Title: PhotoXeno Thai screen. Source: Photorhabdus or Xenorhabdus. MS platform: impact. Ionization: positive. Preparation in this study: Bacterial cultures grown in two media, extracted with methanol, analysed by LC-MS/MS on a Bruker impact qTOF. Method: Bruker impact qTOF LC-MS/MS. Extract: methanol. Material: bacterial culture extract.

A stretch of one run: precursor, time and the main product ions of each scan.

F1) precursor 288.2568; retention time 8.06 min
[95.0841, 86], [97.0989, 65], [103.0538, 42], [104.0536, 52], [105.0678, 55],
[107.0845, 51], [109.1006, 92], [121.1000, 43], [129.1020, 112], [131.0483, 44],
[135.1170, 40], [152.9473, 42], [185.9885, 37], [210.2194, 64], [211.1432, 106],
[228.2322, 999], [229.2373, 120], [288.2547, 268]

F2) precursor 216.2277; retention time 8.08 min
[97.0999, 342], [105.0679, 24], [111.1159, 49], [190.0759, 21], [191.0854, 127],
[192.0922, 22], [198.2213, 999], [198.2495, 25], [199.2249, 191], [214.1608, 31]

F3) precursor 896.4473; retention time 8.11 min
[102.0663, 142], [117.0891, 87], [124.0798, 163], [133.0856, 455], [144.0751, 63],
[146.0929, 68], [166.0893, 82], [168.1067, 64], [177.1114, 123], [198.2223, 124],
[216.2313, 177], [319.1650, 94], [466.2339, 80], [565.3007, 108], [832.4524, 999],
[833.4560, 551], [834.4628, 147], [896.4478, 520]

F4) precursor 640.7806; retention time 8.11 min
[102.0665, 521], [111.0720, 69], [117.0907, 143], [124.0799, 572], [131.0691, 81],
[133.0852, 999], [134.0891, 83], [144.0765, 162], [146.0934, 330], [155.0985, 170],
[166.0897, 120], [168.1065, 141], [177.1117, 351], [198.2219, 103], [210.1152, 99],
[216.2319, 95], [221.1383, 97], [232.1299, 103]

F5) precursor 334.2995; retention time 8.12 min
[95.0837, 29], [102.0545, 49], [103.0567, 21], [115.0530, 82], [128.0610, 65],
[129.0693, 999], [129.0998, 24], [130.0717, 137], [132.0808, 73], [133.0639, 76],
[144.0803, 175], [157.0642, 184], [158.0660, 30], [173.1066, 27], [174.0931, 24],
[175.0750, 47], [192.1020, 22], [206.1189, 43]

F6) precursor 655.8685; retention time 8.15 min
[102.0664, 464], [117.0901, 141], [124.0799, 449], [133.0854, 796], [143.1179, 140],
[144.0767, 149], [146.0930, 288], [155.0982, 194], [166.0899, 173], [168.1069, 173],
[177.1122, 447], [225.1233, 652], [243.1339, 454], [314.2073, 341], [342.2025, 999],
[343.2056, 156], [473.2419, 285], [570.3284, 150]

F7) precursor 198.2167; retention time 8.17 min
[98.0605, 999], [100.0749, 153], [107.0512, 126], [109.0750, 132], [112.0254, 113],
[114.9706, 129], [117.9353, 199], [122.0878, 107], [124.1110, 426], [128.0610, 184],
[135.0437, 135], [145.9402, 129], [150.1079, 242], [154.0733, 815], [169.1346, 175],
[170.1306, 110], [178.9993, 116], [192.0927, 144]

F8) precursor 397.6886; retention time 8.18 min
[95.0838, 101], [129.1013, 89], [130.0644, 176], [181.0965, 96], [284.1151, 74],
[294.2798, 97], [302.7921, 154], [311.7970, 59], [318.1475, 109], [319.0942, 53],
[321.1090, 49], [327.1500, 56], [341.1512, 299], [341.6510, 128], [388.6863, 81],
[390.3071, 77], [390.8073, 49], [397.6927, 999]

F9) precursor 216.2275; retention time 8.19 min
[102.9269, 87], [105.0686, 146], [109.1004, 87], [115.0528, 397], [128.0612, 93],
[130.0657, 124], [134.0554, 115], [134.0888, 90], [134.9557, 298], [146.0624, 87],
[147.0551, 129], [165.0714, 90], [178.0763, 132], [191.0859, 999], [192.0948, 96],
[202.0781, 160], [203.0831, 152], [214.1636, 239]

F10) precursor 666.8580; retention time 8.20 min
[102.0664, 432], [117.0902, 148], [124.0799, 557], [131.0693, 93], [133.0853, 999],
[144.0762, 135], [146.0934, 390], [155.0985, 190], [166.0902, 177], [168.1068, 171],
[177.1120, 500], [188.1037, 140], [199.1248, 118], [221.1382, 199], [328.2227, 95],
[329.1821, 186], [356.2177, 275], [469.3028, 165]

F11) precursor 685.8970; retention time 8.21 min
[102.0666, 530], [117.0902, 207], [124.0801, 478], [131.0696, 84], [133.0854, 999],
[144.0763, 207], [146.0934, 316], [155.0984, 213], [166.0904, 189], [168.1068, 188],
[177.1124, 533], [188.1031, 165], [190.1200, 117], [199.1253, 102], [210.1167, 97],
[221.1386, 220], [243.1514, 80], [265.1647, 98]

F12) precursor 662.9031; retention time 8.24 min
[99.0792, 102], [102.0663, 514], [117.0902, 205], [124.0798, 643], [133.0852, 999],
[144.0761, 198], [146.0938, 440], [155.0984, 262], [166.0899, 194], [168.1074, 180],
[177.1119, 571], [188.1026, 159], [199.1237, 116], [210.1161, 107], [221.1388, 179],
[329.1808, 166], [356.2172, 244], [469.3019, 152]

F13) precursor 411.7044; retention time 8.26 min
[100.1113, 54], [114.0899, 53], [142.0837, 61], [225.0903, 60], [290.1363, 143],
[299.1432, 109], [303.1433, 66], [312.1467, 53], [313.1424, 91], [339.1705, 378],
[339.6731, 223], [353.1698, 72], [362.1735, 999], [362.6752, 448], [363.1723, 56],
[382.1437, 74], [388.7058, 53], [411.7059, 360]

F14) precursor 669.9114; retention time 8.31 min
[102.0663, 496], [117.0903, 169], [124.0796, 513], [133.0853, 999], [144.0760, 180],
[146.0934, 332], [155.0982, 270], [166.0901, 197], [168.1069, 164], [177.1121, 580],
[187.1076, 207], [221.1380, 187], [253.1544, 289], [271.1654, 193], [329.1821, 365],
[342.2383, 154], [370.2334, 491], [483.3169, 321]

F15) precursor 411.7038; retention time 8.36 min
[95.0852, 182], [100.1102, 352], [105.0685, 187], [107.0845, 340], [115.0894, 216],
[119.0847, 999], [120.0813, 191], [121.1001, 290], [129.1022, 361], [130.0839, 274],
[135.0793, 270], [143.0738, 614], [156.1020, 431], [179.0845, 207], [197.0930, 216],
[235.1109, 207], [240.2301, 299], [307.2014, 187]

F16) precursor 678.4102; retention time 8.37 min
[99.0792, 119], [102.0667, 643], [113.0583, 56], [115.0744, 61], [117.0901, 129],
[124.0798, 609], [133.0854, 999], [134.0887, 65], [144.0765, 280], [146.0933, 292],
[155.0990, 81], [166.0898, 207], [168.1077, 88], [177.1119, 426], [188.1027, 144],
[210.1176, 94], [221.1383, 115], [232.1303, 64]

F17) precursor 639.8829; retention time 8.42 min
[102.0664, 583], [124.0798, 580], [129.1014, 215], [133.0855, 999], [144.0762, 159],
[146.0932, 422], [155.0982, 234], [168.1070, 174], [172.0967, 170], [177.1123, 489],
[199.1257, 147], [211.1079, 196], [221.1388, 191], [300.1918, 408], [328.1870, 945],
[329.1867, 235], [441.2709, 455], [554.3457, 212]

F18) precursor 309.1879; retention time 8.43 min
[95.0843, 999], [96.0880, 297], [97.1004, 160], [105.0692, 169], [107.0846, 429],
[108.0880, 160], [109.0998, 349], [121.0999, 554], [123.1138, 297], [129.1015, 325],
[135.1159, 349], [136.9736, 722], [137.0598, 177], [153.0662, 173], [195.1131, 686],
[196.1175, 273], [266.2477, 221], [277.2502, 160]

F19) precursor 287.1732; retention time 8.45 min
[95.0846, 514], [101.1068, 225], [107.0851, 181], [110.0950, 200], [117.0704, 146],
[129.1019, 999], [131.0018, 184], [134.0970, 162], [142.1200, 187], [150.9511, 235],
[152.9500, 425], [177.1035, 250], [198.2227, 197], [211.1452, 216], [243.1775, 146],
[252.2698, 209], [283.2476, 149], [285.0776, 149]

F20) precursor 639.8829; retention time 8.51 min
[99.0792, 107], [102.0664, 481], [117.0902, 154], [124.0798, 509], [133.0854, 999],
[144.0761, 156], [146.0931, 318], [155.0985, 239], [166.0900, 164], [168.1076, 124],
[177.1122, 537], [188.1033, 120], [190.1197, 98], [199.1253, 109], [210.1157, 95],
[212.2370, 109], [221.1385, 164], [230.2480, 165]

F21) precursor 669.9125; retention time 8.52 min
[99.0791, 148], [102.0664, 456], [117.0899, 132], [124.0798, 492], [133.0854, 999],
[144.0767, 187], [146.0932, 301], [155.0986, 203], [157.1222, 125], [166.0901, 201],
[168.1064, 125], [177.1120, 511], [188.1033, 123], [199.1253, 121], [221.1385, 218],
[230.2482, 174], [329.1817, 127], [356.2182, 148]

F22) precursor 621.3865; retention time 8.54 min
[102.0665, 527], [117.0899, 153], [124.0800, 572], [131.0699, 88], [133.0853, 999],
[144.0765, 175], [146.0933, 330], [155.0988, 210], [166.0898, 192], [168.1068, 148],
[177.1123, 502], [188.1037, 146], [190.1201, 69], [199.1251, 121], [210.1160, 91],
[221.1381, 187], [230.2480, 75], [232.1293, 93]

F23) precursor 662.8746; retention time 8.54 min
[102.0663, 614], [124.0797, 538], [129.1015, 361], [133.0854, 999], [144.0762, 199],
[146.0932, 340], [155.0984, 229], [172.1328, 225], [177.1122, 482], [200.1280, 432],
[221.1382, 243], [239.1391, 300], [328.2231, 406], [356.2178, 978], [357.2207, 214],
[487.2578, 332], [563.3212, 304], [563.8205, 206]

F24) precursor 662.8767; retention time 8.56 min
[102.0664, 465], [117.0901, 203], [124.0798, 487], [129.1016, 152], [133.0854, 999],
[144.0763, 203], [146.0931, 340], [155.0985, 223], [166.0901, 214], [168.1072, 156],
[177.1122, 541], [200.1279, 173], [221.1385, 197], [239.1395, 156], [328.2233, 199],
[356.2181, 497], [487.2582, 162], [563.3204, 181]

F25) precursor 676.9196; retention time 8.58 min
[99.0792, 117], [102.0665, 465], [117.0903, 184], [124.0797, 461], [133.0853, 999],
[144.0762, 184], [146.0929, 350], [155.0985, 219], [166.0901, 199], [168.1071, 201],
[177.1122, 481], [188.1031, 184], [199.1256, 144], [210.1161, 102], [221.1383, 204],
[329.1817, 110], [370.2335, 168], [483.3185, 99]

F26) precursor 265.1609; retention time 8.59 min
[95.0839, 643], [97.9682, 426], [103.0533, 313], [107.0648, 321], [120.0404, 313],
[131.0850, 287], [134.9554, 382], [142.9488, 321], [144.0802, 330], [152.0702, 999],
[164.0699, 330], [180.0033, 339], [183.0614, 426], [191.0840, 817], [192.0921, 938],
[193.0984, 304], [220.0879, 348], [263.2584, 321]

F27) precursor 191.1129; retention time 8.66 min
[103.0532, 177], [105.0436, 73], [105.0690, 999], [106.0728, 91], [107.0088, 94],
[107.0481, 100], [115.0521, 60], [117.0552, 89], [120.0817, 59], [134.0614, 71],
[135.0427, 86], [135.0937, 64], [148.0744, 60], [150.0917, 55], [163.0860, 390],
[164.0880, 100], [164.1076, 339], [189.0717, 57]

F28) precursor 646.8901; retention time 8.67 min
[99.0796, 100], [102.0665, 519], [117.0901, 212], [124.0798, 586], [133.0854, 999],
[144.0767, 164], [146.0930, 334], [155.0983, 207], [166.0896, 156], [168.1068, 176],
[177.1122, 522], [188.1032, 109], [190.1204, 97], [199.1255, 95], [221.1383, 181],
[225.1237, 104], [243.1346, 80], [342.2016, 198]

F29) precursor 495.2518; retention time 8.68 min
[102.0675, 85], [118.0309, 208], [124.0807, 52], [129.1017, 186], [130.0864, 115],
[133.0842, 88], [134.0266, 542], [136.0423, 999], [146.0925, 63], [147.1128, 144],
[177.1113, 60], [209.1894, 75], [324.2906, 58], [326.2171, 65], [344.2252, 376],
[345.2276, 76], [362.2361, 555], [363.2393, 69]

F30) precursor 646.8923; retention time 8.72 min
[99.0790, 175], [102.0663, 480], [117.0899, 206], [124.0799, 539], [133.0853, 999],
[144.0758, 260], [146.0932, 312], [155.0982, 179], [166.0896, 214], [168.1064, 153],
[177.1120, 557], [188.1032, 151], [221.1384, 211], [225.1224, 221], [243.1333, 182],
[314.2088, 162], [342.2017, 332], [455.2859, 162]

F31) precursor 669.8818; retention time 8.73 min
[99.0794, 140], [102.0664, 473], [117.0903, 193], [124.0798, 477], [133.0852, 999],
[144.0760, 214], [146.0934, 278], [155.0983, 196], [157.1218, 110], [166.0899, 235],
[168.1068, 117], [177.1121, 493], [188.1032, 148], [199.1249, 126], [221.1389, 147],
[253.1537, 119], [665.8680, 214], [666.3685, 120]

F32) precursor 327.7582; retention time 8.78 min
[95.0842, 62], [97.0995, 89], [111.1139, 24], [129.0999, 47], [131.0840, 24],
[134.1177, 24], [147.1177, 21], [152.9455, 101], [184.1725, 21], [198.2215, 999],
[199.2252, 163], [216.2318, 422], [217.2350, 37], [222.1861, 62], [226.2190, 24],
[238.1823, 33], [266.2494, 21], [268.1945, 26]

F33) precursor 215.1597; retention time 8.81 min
[98.0595, 468], [100.9163, 148], [111.0421, 205], [129.9432, 143], [131.0661, 200],
[143.0710, 223], [150.0473, 160], [154.0757, 166], [155.0824, 205], [161.0735, 154],
[172.0761, 160], [175.0899, 166], [184.1498, 160], [187.0833, 166], [190.0771, 314],
[191.0868, 999], [192.0957, 177], [211.1422, 325]

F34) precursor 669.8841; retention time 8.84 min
[102.0665, 235], [124.0798, 254], [133.0854, 482], [143.1177, 142], [146.0932, 202],
[177.1123, 222], [182.1180, 138], [200.1280, 158], [253.1546, 919], [271.1654, 509],
[329.1816, 162], [342.2387, 379], [370.2336, 999], [371.2366, 216], [501.2738, 312],
[570.3287, 223], [570.8304, 116], [669.8884, 138]

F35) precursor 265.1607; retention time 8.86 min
[95.0842, 158], [100.0742, 119], [103.0531, 74], [104.0487, 54], [105.0331, 97],
[109.1006, 94], [115.0534, 999], [116.0657, 116], [152.0712, 167], [153.0739, 103],
[163.9540, 55], [165.0714, 93], [178.0763, 241], [179.0820, 115], [191.0852, 332],
[192.0922, 209], [219.0795, 167], [225.2394, 119]

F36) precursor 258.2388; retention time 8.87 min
[95.0843, 999], [96.0880, 109], [97.0996, 114], [98.0974, 42], [109.1001, 370],
[110.1041, 34], [123.1155, 90], [212.2354, 22], [238.2533, 607], [239.2554, 127]

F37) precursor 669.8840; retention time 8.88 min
[102.0662, 182], [124.0799, 172], [133.0854, 367], [143.1176, 146], [146.0932, 133],
[177.1122, 183], [200.1280, 153], [253.1547, 746], [271.1654, 436], [342.2380, 317],
[370.2337, 999], [371.2360, 204], [501.2732, 315], [570.3287, 217], [570.8301, 146],
[665.8682, 308], [666.3701, 200], [669.8855, 211]

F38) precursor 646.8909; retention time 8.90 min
[102.0661, 143], [124.0793, 122], [133.0852, 231], [143.1171, 116], [146.0930, 103],
[172.0967, 99], [177.1117, 101], [225.1233, 618], [243.1337, 483], [314.2072, 333],
[329.1827, 124], [342.2020, 999], [343.2059, 166], [455.2859, 385], [456.2900, 119],
[561.3505, 165], [561.8525, 95], [646.8941, 102]

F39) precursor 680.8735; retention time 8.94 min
[99.0795, 86], [102.0665, 472], [113.0585, 69], [117.0904, 297], [124.0796, 495],
[133.0853, 999], [144.0758, 160], [146.0935, 316], [155.0984, 176], [166.0896, 123],
[168.1066, 131], [177.1123, 429], [188.1031, 102], [190.1201, 87], [199.1246, 130],
[210.1153, 90], [221.1386, 145], [265.1651, 93]

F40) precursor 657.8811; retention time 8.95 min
[102.0663, 448], [117.0901, 317], [124.0797, 517], [133.0854, 999], [144.0763, 202],
[146.0931, 354], [155.0990, 189], [166.0898, 186], [168.1061, 161], [177.1121, 471],
[188.1030, 89], [199.1248, 139], [221.1379, 156], [239.1382, 89], [265.1661, 94],
[328.2246, 107], [356.2174, 203], [657.8837, 116]

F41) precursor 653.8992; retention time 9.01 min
[99.0794, 158], [102.0664, 479], [117.0902, 190], [124.0799, 488], [133.0853, 999],
[144.0763, 175], [146.0928, 303], [155.0985, 166], [157.1219, 148], [166.0897, 183],
[168.1067, 176], [177.1121, 431], [188.1032, 135], [199.1250, 139], [221.1384, 163],
[328.2233, 120], [356.2184, 272], [469.3021, 123]

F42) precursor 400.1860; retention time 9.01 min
[100.1108, 55], [119.0849, 88], [129.1024, 49], [158.0681, 43], [171.1487, 101],
[185.0939, 42], [249.1363, 64], [312.2790, 46], [322.2395, 47], [327.6536, 55],
[340.2834, 47], [347.2848, 42], [350.6535, 147], [350.9584, 50], [351.1537, 97],
[377.1878, 44], [398.2950, 54], [400.1889, 999]

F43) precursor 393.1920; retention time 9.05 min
[95.0845, 42], [98.0590, 363], [100.0383, 142], [102.0539, 270], [110.0588, 53],
[131.0158, 51], [144.0646, 263], [149.0261, 405], [166.0533, 907], [167.0559, 54],
[168.0505, 45], [209.1896, 47], [234.2193, 51], [264.2324, 133], [310.2373, 999],
[311.2402, 211], [328.2480, 526], [329.2513, 130]

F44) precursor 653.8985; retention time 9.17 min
[102.0662, 210], [117.0903, 223], [124.0797, 235], [129.1018, 302], [133.0853, 397],
[146.0936, 160], [177.1121, 204], [200.1286, 288], [239.1391, 312], [328.2233, 349],
[329.1820, 168], [356.2184, 999], [357.2222, 165], [469.3024, 518], [470.3037, 188],
[554.3420, 286], [554.8448, 221], [653.9026, 165]

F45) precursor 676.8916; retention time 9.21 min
[99.0794, 145], [102.0663, 451], [117.0900, 293], [124.0797, 503], [133.0851, 999],
[144.0765, 133], [146.0928, 323], [155.0982, 218], [166.0901, 180], [168.1066, 147],
[177.1121, 544], [221.1378, 169], [253.1545, 124], [267.1698, 349], [285.1803, 173],
[356.2532, 143], [384.2488, 466], [570.3270, 125]

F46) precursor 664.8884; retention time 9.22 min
[99.0792, 175], [102.0664, 552], [115.0746, 89], [117.0898, 213], [124.0799, 514],
[131.0691, 79], [133.0853, 999], [144.0761, 204], [146.0931, 304], [155.0985, 204],
[157.1217, 94], [166.0898, 170], [168.1066, 138], [177.1122, 505], [188.1024, 121],
[199.1253, 135], [210.1161, 79], [221.1381, 204]

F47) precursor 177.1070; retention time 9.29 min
[101.0026, 972], [103.0625, 386], [105.0438, 360], [117.0687, 546], [127.0546, 306],
[128.0628, 999], [129.0321, 386], [130.0649, 426], [130.9343, 306], [138.9641, 599],
[144.0429, 506], [145.0452, 360], [152.0641, 346], [156.0631, 346], [159.0841, 373],
[160.0976, 360], [163.0924, 320], [165.0670, 413]

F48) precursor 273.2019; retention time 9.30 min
[95.0858, 978], [97.0260, 422], [100.1091, 422], [105.0686, 536], [107.0486, 762],
[109.0998, 628], [129.0989, 360], [134.0944, 453], [141.0904, 360], [151.0013, 391],
[160.0757, 412], [197.1292, 731], [200.0925, 783], [215.0816, 659], [224.1998, 628],
[230.1042, 906], [231.1101, 999], [252.2709, 999]

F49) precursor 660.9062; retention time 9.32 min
[102.0661, 475], [117.0902, 344], [124.0797, 559], [133.0853, 999], [144.0764, 215],
[146.0932, 344], [155.0989, 251], [166.0898, 168], [168.1070, 189], [177.1120, 561],
[188.1034, 186], [221.1382, 192], [253.1547, 368], [271.1653, 223], [329.1815, 151],
[342.2377, 228], [370.2330, 531], [483.3173, 267]

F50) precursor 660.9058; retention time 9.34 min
[102.0664, 289], [117.0900, 182], [124.0797, 304], [133.0856, 588], [144.0761, 134],
[146.0927, 195], [155.0983, 138], [177.1123, 278], [200.1283, 143], [221.1383, 149],
[253.1545, 729], [271.1655, 410], [329.1819, 161], [342.2384, 393], [370.2333, 999],
[371.2359, 216], [483.3175, 458], [561.3504, 181]

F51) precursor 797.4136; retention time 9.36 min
[99.0792, 36], [102.0666, 106], [117.0909, 47], [124.0799, 109], [133.0854, 251],
[144.0760, 41], [146.0929, 83], [166.0901, 39], [177.1121, 82], [188.1040, 52],
[221.1388, 37], [252.2678, 228], [253.2717, 52], [270.2790, 232], [271.2821, 62],
[698.3493, 77], [699.3589, 53], [797.4164, 999]

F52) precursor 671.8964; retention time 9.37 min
[102.0667, 493], [117.0899, 255], [124.0798, 457], [133.0853, 999], [144.0771, 143],
[146.0935, 349], [155.0987, 256], [166.0898, 117], [168.1068, 135], [177.1124, 450],
[190.1206, 114], [199.1254, 126], [221.1380, 214], [252.2686, 143], [253.1544, 264],
[270.2789, 213], [370.2335, 340], [671.8993, 364]

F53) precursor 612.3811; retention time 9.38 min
[102.0664, 671], [117.0901, 262], [124.0800, 630], [133.0853, 999], [144.0763, 141],
[146.0931, 410], [155.0989, 281], [166.0896, 131], [168.1069, 151], [177.1120, 562],
[199.1253, 126], [214.1441, 104], [221.1389, 215], [232.1287, 118], [252.2675, 110],
[270.2792, 208], [370.2343, 215], [483.3175, 118]

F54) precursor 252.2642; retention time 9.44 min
[95.0843, 999], [97.0995, 161], [105.0342, 84], [109.0999, 235], [115.0526, 253],
[123.1161, 139], [125.0340, 109], [141.0000, 71], [143.0476, 79], [171.0382, 100],
[191.0845, 165], [196.2049, 306], [202.0777, 327], [203.0847, 385], [204.0889, 115],
[219.0799, 90], [231.0813, 253], [252.2671, 266]

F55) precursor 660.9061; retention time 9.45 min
[129.1015, 255], [133.0854, 95], [186.1489, 140], [196.1331, 95], [214.1434, 237],
[253.1547, 432], [271.1654, 221], [329.1823, 181], [342.2386, 424], [370.2335, 999],
[371.2362, 202], [428.2506, 86], [483.3172, 494], [484.3205, 133], [554.3429, 242],
[554.8439, 142], [651.9059, 112], [660.9102, 151]

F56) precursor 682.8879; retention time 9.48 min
[99.0792, 24], [102.0663, 65], [117.0899, 28], [124.0798, 66], [133.0853, 141],
[146.0929, 45], [155.0985, 32], [157.1221, 22], [168.1069, 24], [177.1120, 77],
[221.1382, 27], [265.0866, 30], [339.1234, 26], [340.1260, 33], [679.8839, 156],
[680.3859, 112], [680.8869, 56], [682.8919, 999]

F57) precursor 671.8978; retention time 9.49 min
[99.0795, 216], [102.0664, 520], [117.0903, 291], [124.0799, 492], [133.0854, 999],
[144.0760, 206], [146.0933, 348], [157.1220, 200], [177.1119, 530], [253.1547, 275],
[265.0862, 445], [293.0808, 484], [339.1227, 779], [342.2377, 207], [370.2331, 515],
[483.3168, 247], [565.3336, 237], [671.9003, 957]

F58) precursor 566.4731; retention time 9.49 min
[99.0797, 116], [102.0662, 849], [115.0746, 101], [117.0904, 160], [124.0797, 609],
[133.0853, 999], [144.0762, 134], [146.0929, 250], [155.0987, 146], [177.1128, 323],
[205.1004, 116], [206.1044, 145], [220.0878, 605], [221.0912, 492], [222.0949, 93],
[235.1114, 118], [236.1149, 103], [264.1075, 78]

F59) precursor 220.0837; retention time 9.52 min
[115.0534, 25], [165.0698, 117], [189.0697, 157], [190.0769, 140], [191.0852, 999],
[192.0914, 290], [193.0960, 40]

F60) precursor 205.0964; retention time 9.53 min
[114.0452, 58], [115.0531, 78], [126.0458, 60], [127.0536, 384], [128.0608, 265],
[142.0406, 67], [155.0600, 486], [156.0626, 66], [165.0697, 144], [178.0777, 224],
[179.0835, 63], [189.0698, 353], [190.0770, 472], [191.0815, 84], [201.0698, 68],
[202.0776, 999], [203.0849, 972], [205.1003, 525]
